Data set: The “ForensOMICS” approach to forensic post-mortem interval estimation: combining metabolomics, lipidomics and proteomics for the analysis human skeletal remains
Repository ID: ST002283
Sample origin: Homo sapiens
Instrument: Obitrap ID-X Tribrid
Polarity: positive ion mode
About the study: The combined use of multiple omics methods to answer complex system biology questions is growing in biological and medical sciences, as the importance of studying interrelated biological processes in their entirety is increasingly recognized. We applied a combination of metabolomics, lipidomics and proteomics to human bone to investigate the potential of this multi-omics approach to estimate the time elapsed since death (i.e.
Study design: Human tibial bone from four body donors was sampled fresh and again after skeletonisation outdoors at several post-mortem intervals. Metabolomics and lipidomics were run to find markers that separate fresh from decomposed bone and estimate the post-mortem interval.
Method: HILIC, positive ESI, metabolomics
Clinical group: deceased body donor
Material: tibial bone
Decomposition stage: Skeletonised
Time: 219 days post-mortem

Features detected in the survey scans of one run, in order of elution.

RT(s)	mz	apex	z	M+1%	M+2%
381	146.9798	1.6e5	-	-	-
381	479.3082	1.5e5	3	76	-
381	842.0225	1.5e5	2	53	-
381	401.2610	1.5e5	-	-	-
381	539.0480	1.5e5	-	-	-
381	798.4980	1.5e5	-	-	-
381	636.4440	1.5e5	3	73	-
381	277.1173	1.4e5	-	-	-
381	423.2742	1.4e5	-	-	-
381	640.7368	1.4e5	-	-	-
381	438.3778	1.4e5	-	-	-
381	607.4274	1.3e5	3	77	-
381	885.5470	1.3e5	-	-	-
381	684.5601	1.3e5	-	-	-
381	553.7232	1.3e5	-	-	-
381	611.7201	1.3e5	-	-	-
381	549.0603	1.3e5	-	-	-
381	526.4297	1.2e5	-	-	-
381	949.7202	1.2e5	-	-	-
381	901.6219	1.2e5	-	-	-
381	740.4616	1.1e5	-	-	-
381	284.2057	1.1e5	-	-	-
381	651.1197	1.1e5	-	-	-
381	640.5336	1.0e5	-	-	-
381	778.5447	1.0e5	-	-	-
381	788.6071	1.0e5	1	56	-
381	666.1286	9.8e4	-	-	-
381	483.8770	9.2e4	-	-	-
381	673.4943	9.0e4	-	-	-
381	424.3623	8.8e4	-	-	-
381	217.1288	8.7e4	-	-	-
381	480.4245	8.7e4	-	-	-
381	139.1224	8.4e4	-	-	-
381	655.7461	8.4e4	-	-	-
381	568.4765	8.3e4	-	-	-
381	129.1018	8.2e4	-	-	-
381	614.4813	8.1e4	-	-	-
381	170.0917	7.7e4	-	-	-
381	274.2730	6.9e4	-	-	-
381	178.1219	6.9e4	-	-	-
381	393.2089	6.8e4	-	-	-
381	378.3573	6.8e4	-	-	-
381	651.9843	6.7e4	-	-	-
381	585.4429	6.7e4	-	-	-
381	907.5603	6.6e4	-	-	-
381	564.0697	6.6e4	-	-	-
381	783.5607	6.5e4	-	-	-
381	572.9311	6.2e4	-	-	-
381	828.5136	6.1e4	-	-	-
381	103.9551	5.9e4	-	-	-
381	422.3833	5.9e4	-	-	-
381	469.8608	5.8e4	-	-	-
381	309.2375	5.8e4	-	-	-
381	134.1170	5.6e4	-	-	-
381	761.5473	5.5e4	2	92	-
381	392.3732	5.4e4	-	-	-
381	666.4657	5.3e4	-	-	-
381	930.0752	5.3e4	-	-	-
381	217.1048	5.3e4	-	-	-
381	238.0790	5.0e4	-	-	-
381	597.5112	5.0e4	-	-	-
381	137.0816	4.9e4	-	-	-
381	392.7481	4.6e4	-	-	-
381	757.0335	4.5e4	-	-	-
381	466.4091	4.5e4	-	-	-
381	221.0913	4.4e4	-	-	-
381	208.1073	4.3e4	-	-	-
381	143.1174	3.8e4	-	-	-
381	125.1068	3.7e4	-	-	-
381	386.2380	3.6e4	-	-	-
381	518.3156	3.6e4	-	-	-
381	183.1121	3.5e4	-	-	-
381	157.0966	3.5e4	-	-	-
381	116.1065	3.2e4	-	-	-
383	173.4591	1.5e5	-	-	-
383	538.6779	4.7e4	-	-	-
384	814.5734	2.2e5	-	-	-
384	841.5211	2.0e5	-	-	-
384	611.3861	2.0e5	-	-	-
384	732.4593	1.8e5	-	-	-
384	636.7780	1.6e5	-	-	-
384	389.2569	1.6e5	-	-	-
384	864.0354	1.5e5	-	-	-
384	902.1237	1.4e5	-	-	-
384	593.0865	1.2e5	-	-	-
384	511.8274	1.2e5	-	-	-
384	640.4022	1.1e5	-	-	-
384	583.7427	1.1e5	-	-	-
384	886.0490	1.1e5	-	-	-
384	668.9811	1.0e5	-	-	-
384	844.5832	9.8e4	-	-	-
384	612.5023	9.7e4	-	-	-
384	626.3951	9.6e4	-	-	-
384	305.1560	9.3e4	-	-	-
384	554.3917	9.2e4	-	-	-
384	651.4818	8.8e4	-	-	-
384	887.6044	8.3e4	-	-	-
384	420.4038	8.3e4	-	-	-
384	799.0005	8.2e4	-	-	-
384	880.6127	8.1e4	-	-	-
384	908.0618	7.8e4	2	61	-
384	745.4704	7.6e4	-	-	-
384	760.4603	7.5e4	-	-	-
384	685.5633	7.5e4	-	-	-
384	578.3680	7.5e4	-	-	-
384	637.1124	7.3e4	-	-	-
384	653.4123	7.3e4	-	-	-
384	385.3783	7.1e4	-	-	-
384	134.0707	7.0e4	-	-	-
384	697.4381	6.9e4	-	-	-
384	524.0024	6.8e4	-	-	-
384	408.3677	6.4e4	-	-	-
384	665.7956	6.3e4	-	-	-
384	430.2636	6.2e4	-	-	-
384	804.4860	6.2e4	-	-	-
384	910.1191	6.1e4	-	-	-
384	578.7451	6.1e4	-	-	-
384	695.5081	6.0e4	2	71	-
384	945.6494	5.8e4	2	81	-
384	673.9963	5.4e4	-	-	-
384	597.3790	5.4e4	-	-	-
384	936.5652	5.4e4	-	-	-
384	635.4060	5.1e4	-	-	-
384	563.4289	4.9e4	-	-	-
384	705.5117	4.3e4	-	-	-
384	454.7860	4.2e4	-	-	-
384	379.2483	4.0e4	-	-	-
384	492.3760	3.9e4	-	-	-
384	537.5333	3.7e4	-	-	-
384	364.3411	3.7e4	-	-	-
384	967.6630	3.4e4	2	110	-
384	548.3630	3.2e4	-	-	-
384	510.8245	3.2e4	-	-	-
384	924.6384	3.1e4	-	-	-
386	370.7350	3.0e4	-	-	-
387	684.7627	4.8e4	-	-	-
387	627.1002	4.0e4	-	-	-
387	629.9706	4.0e4	-	-	-
387	106.0858	2.9e4	-	-	-
387	556.3544	2.9e4	-	-	-
387	952.0885	2.9e4	-	-	-
387	641.4062	2.8e4	-	-	-
388	864.5344	6.1e4	-	-	-
388	494.6521	3.8e4	-	-	-
388	699.4378	3.8e4	-	-	-
388	600.4661	3.6e4	-	-	-
388	375.3462	2.9e4	-	-	-
388	543.3389	2.8e4	-	-	-
389	757.0337	3.5e4	-	-	-
390	929.5741	6.2e4	-	-	-
390	887.6064	3.4e4	-	-	-
390	392.7481	3.2e4	-	-	-
390	909.6212	3.2e4	-	-	-
391	655.4126	7.2e4	-	-	-
391	445.7889	5.3e4	-	-	-
391	946.1507	4.8e4	-	-	-
391	684.4281	4.7e4	-	-	-
391	754.9735	4.3e4	-	-	-
391	651.4537	4.2e4	-	-	-
391	509.3269	3.8e4	-	-	-
391	510.4349	3.2e4	-	-	-
391	238.0790	3.2e4	-	-	-
391	952.5851	3.1e4	-	-	-
391	392.3731	3.0e4	-	-	-
391	342.2115	3.0e4	-	-	-
391	380.3369	2.9e4	-	-	-
392	127.0578	2.9e4	-	-	-
393	578.7455	2.9e4	-	-	-
394	160.1075	8.7e4	-	-	-
395	670.4221	3.8e4	-	-	-
396	179.1173	3.7e4	-	-	-
396	651.9834	3.3e4	-	-	-
396	713.7795	2.7e4	-	-	-
397	684.4286	2.9e4	-	-	-
398	173.4620	1.2e5	-	-	-
398	173.4585	1.0e5	-	-	-
398	629.9705	5.4e4	-	-	-
398	535.8367	4.7e4	-	-	-
398	767.4845	3.8e4	-	-	-
398	646.9683	3.6e4	-	-	-
398	378.3573	3.5e4	-	-	-
398	556.3548	3.3e4	-	-	-
398	757.0340	3.2e4	-	-	-
398	699.4381	2.9e4	-	-	-
398	550.9188	3.0e4	-	-	-
399	539.7167	4.3e4	-	-	-
399	718.0229	3.9e4	-	-	-
399	745.5846	3.2e4	-	-	-
399	481.2608	3.0e4	-	-	-
400	137.0704	1.7e5	-	-	-
400	493.2282	1.7e5	-	-	-
402	837.0877	2.8e4	-	-	-
403	490.8186	3.2e4	-	-	-
403	651.9837	3.0e4	-	-	-
406	289.2363	3.0e4	-	-	-
406	815.0747	2.9e4	-	-	-
406	132.1014	3.9e4	-	-	-
406	152.0894	3.4e4	-	-	-
406	172.1519	3.1e4	-	-	-
408	553.7234	1.2e5	-	-	-
